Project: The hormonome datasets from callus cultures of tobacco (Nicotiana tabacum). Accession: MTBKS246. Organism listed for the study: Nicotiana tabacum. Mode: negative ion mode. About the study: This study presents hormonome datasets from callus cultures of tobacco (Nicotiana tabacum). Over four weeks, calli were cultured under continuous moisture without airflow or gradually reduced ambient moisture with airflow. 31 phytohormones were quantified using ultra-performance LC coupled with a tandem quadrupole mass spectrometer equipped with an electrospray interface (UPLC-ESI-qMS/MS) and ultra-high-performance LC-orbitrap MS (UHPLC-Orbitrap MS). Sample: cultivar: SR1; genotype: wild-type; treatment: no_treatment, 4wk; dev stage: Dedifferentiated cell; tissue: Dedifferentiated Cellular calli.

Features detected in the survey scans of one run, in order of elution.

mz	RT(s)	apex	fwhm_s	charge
214.149	911	1.3e6	6	-
209.013	912	1.4e3	4	-
209.119	914	1.2e5	7	-
214.109	917	1.8e3	15	-
214.003	918	1.5e3	9	-
214.146	920	9.5e3	4	-
209.155	920	2.9e3	9	-
209.013	921	1.2e3	7	-
214.036	923	8.0e2	2	-
214.088	924	1.5e5	7	-
214.150	925	4.3e4	8	-
208.985	929	1.6e3	8	-
214.063	936	1.4e3	11	-
209.013	937	1.6e3	5	-
209.059	939	1.7e3	5	-
214.080	939	1.0e3	7	-
214.003	941	2.4e3	4	-
209.021	942	7.8e2	2	-
214.072	943	1.4e3	8	-
209.082	944	1.7e4	10	-
209.009	946	3.9e3	45	-
209.005	949	6.8e3	149	-
214.080	949	1.0e3	3	-
209.155	949	1.4e3	6	-
209.095	952	1.0e4	5	-
214.063	954	1.5e3	17	-
209.102	955	4.6e5	7	-
214.081	956	1.2e3	5	-
214.072	959	1.3e3	4	-
209.013	960	1.1e3	4	-
214.182	961	1.6e3	4	-
214.063	962	1.4e3	4	-
214.150	962	1.3e3	3	-
209.095	964	8.2e3	5	-
208.985	965	1.6e3	3	-
209.101	968	9.1e5	8	-
209.082	968	3.4e5	7	-
214.109	968	2.6e3	26	-
214.072	971	1.0e3	3	-
209.093	971	3.7e3	3	-
214.154	972	1.1e3	3	-
209.014	972	1.3e3	4	-
214.150	973	1.1e3	9	-
208.985	976	1.4e3	4	-
209.021	981	1.1e3	4	-
214.063	982	1.1e3	4	-
214.088	983	2.1e3	14	-
214.072	983	1.4e3	9	-
209.118	986	1.5e4	52	-
214.063	987	1.2e3	4	-
209.155	989	2.9e3	10	-
209.013	989	1.8e3	2	-
214.145	989	1.5e4	12	-
214.072	993	1.4e3	2	-
209.021	993	1.0e3	7	-
214.063	994	1.6e3	4	-
214.080	995	7.9e2	4	-
208.985	996	1.8e3	6	-
214.003	997	2.1e3	25	-
209.014	999	1.1e3	5	-
214.036	999	9.1e2	3	-
209.046	1001	7.6e3	149	-
214.080	1002	9.2e2	2	-
214.153	1002	3.1e3	8	-
214.063	1002	1.5e3	6	-
214.072	1003	1.4e3	4	-
209.057	1004	2.1e3	21	-
214.036	1004	1.0e3	4	-
209.014	1004	9.9e2	5	-
214.088	1006	9.4e2	4	-
214.036	1007	1.4e3	2	-
214.072	1007	1.1e3	2	-
209.101	1008	3.0e3	15	-
214.063	1009	1.4e3	4	-
209.155	1011	2.0e3	10	-
214.153	1012	1.6e3	7	-
209.020	1012	9.2e2	3	-
214.072	1014	1.2e3	6	-
214.081	1014	8.2e2	5	-
214.088	1016	7.9e2	2	-
209.057	1018	1.1e3	6	-
214.003	1018	1.5e3	4	-
214.036	1018	8.1e2	6	-
209.013	1018	1.4e3	4	-
333.229	1021	1.6e3	4	-
331.192	1022	1.9e3	2	-
333.111	1022	3.1e3	8	-
331.120	1023	5.2e3	27	-
330.992	1023	1.4e3	4	-
331.072	1024	3.8e3	5	-
333.156	1024	3.8e3	7	-
331.131	1024	8.7e3	17	-
331.149	1026	6.2e3	5	-
331.177	1028	1.1e5	9	-
333.099	1029	1.6e3	6	-
333.208	1029	2.8e3	8	-
333.150	1031	9.3e3	5	-
333.182	1031	4.2e3	8	-
331.140	1032	1.3e4	17	-
331.249	1036	1.4e4	6	-
331.148	1040	9.8e3	7	-
333.100	1040	2.6e3	3	-
331.167	1042	7.1e3	8	-
333.192	1043	5.4e4	7	-
331.203	1045	1.4e4	8	-
333.120	1047	3.4e3	55	-
333.208	1048	2.2e3	4	-
333.031	1049	7.7e3	7	-
331.240	1050	2.1e6	8	-
333.245	1051	1.6e4	7	-
333.208	1054	1.6e3	4	-
333.147	1054	2.5e3	4	-
331.192	1055	2.8e3	7	-
333.229	1057	1.0e3	2	-
331.240	1062	8.6e5	6	-
333.245	1062	7.6e3	5	-
333.192	1063	5.5e4	8	-
331.148	1064	8.1e3	8	-
331.131	1064	1.9e3	2	-
333.245	1070	2.4e3	5	-
331.132	1071	3.0e3	5	-
333.182	1072	2.9e3	10	-
331.177	1073	1.0e5	16	-
331.203	1075	4.0e4	6	-
330.982	1077	1.2e3	3	-
331.120	1078	6.6e3	35	-
331.070	1078	2.3e3	6	-
333.141	1079	3.6e3	3	-
331.132	1080	1.6e3	2	-
333.168	1081	2.5e6	7	-
331.167	1082	7.1e3	17	-
331.148	1082	3.4e3	2	-
331.095	1082	2.7e3	10	-
333.151	1082	8.3e3	7	-
331.156	1083	1.3e4	8	-
331.131	1087	1.7e3	13	-
333.119	1088	2.8e3	4	-
333.111	1090	2.0e3	3	-
333.075	1091	3.5e3	11	-
331.249	1092	1.7e4	9	-
331.015	1092	1.4e3	3	-
333.182	1095	3.3e3	9	-
333.135	1097	7.0e3	25	-
333.049	1097	1.5e3	3	-
331.177	1097	1.1e5	10	-
331.154	1098	3.2e4	10	-
333.208	1098	2.0e3	10	-
333.229	1103	4.5e3	12	-
331.203	1103	5.9e3	9	-
331.192	1104	2.3e3	5	-
333.182	1105	1.7e3	3	-
333.207	1105	1.6e3	3	-
331.131	1105	1.7e3	3	-
333.192	1108	2.5e4	6	-
331.192	1108	1.8e3	3	-
322.143	1112	4.2e3	5	-
322.152	1113	2.9e3	6	-
328.222	1115	5.8e5	8	-
322.130	1117	2.3e3	12	-
328.185	1117	3.4e4	13	-
322.203	1120	1.2e3	2	-
328.177	1121	4.2e3	9	-
322.143	1122	4.2e3	4	-
328.149	1124	4.0e3	18	-
322.239	1124	2.7e3	5	-
322.152	1124	1.6e3	2	-
328.168	1126	1.4e3	4	-
328.119	1129	3.2e3	28	-
328.139	1130	5.9e3	9	-
328.196	1130	2.1e3	7	-
328.223	1132	7.3e5	8	-
328.167	1134	1.3e3	3	-
322.187	1137	6.8e3	7	-
322.100	1137	2.4e3	6	-
322.203	1140	3.8e3	9	-
322.239	1142	3.5e3	6	-
322.130	1143	1.5e3	4	-
328.249	1147	1.3e3	2	-
328.149	1148	3.5e3	14	-
328.120	1150	2.7e3	7	-
322.138	1150	3.0e3	5	-
328.130	1150	2.1e3	4	-
322.166	1155	5.5e3	9	-
328.119	1156	2.1e3	2	-
322.130	1158	2.3e3	8	-
328.222	1158	4.3e5	8	-
322.094	1162	1.6e3	3	-
322.211	1163	2.5e3	2	-
328.177	1164	3.1e3	16	-
328.120	1165	2.9e3	8	-
322.130	1167	3.4e3	6	-
322.175	1169	8.6e3	20	-
322.143	1169	3.8e3	8	-
322.107	1171	3.2e3	8	-
328.207	1172	2.5e4	3	-
328.223	1173	6.2e6	8	-
322.203	1173	4.6e5	7	-
328.120	1180	3.3e3	6	-
328.140	1180	4.6e3	6	-
328.168	1183	1.9e3	3	-
328.149	1185	2.2e3	5	-
328.196	1186	1.6e3	2	-
322.143	1186	3.7e3	18	-
328.249	1187	2.8e3	6	-
322.175	1190	1.0e4	10	-
322.094	1196	1.3e3	3	-
328.104	1196	1.4e3	2	-
322.187	1198	1.3e4	7	-
322.211	1199	4.3e3	7	-
328.177	1199	1.6e3	10	-
322.136	1204	2.5e4	9	-
328.120	1205	1.9e3	5	-
328.149	1205	3.7e3	10	-
328.167	1206	1.5e3	2	-
328.140	1211	6.9e3	11	-
322.094	1213	1.2e3	3	-
322.138	1215	1.2e3	3	-
328.156	1215	1.7e3	4	-
328.177	1216	2.3e3	24	-
322.212	1218	1.3e3	2	-
322.130	1219	1.2e3	3	-
328.148	1220	1.2e3	2	-
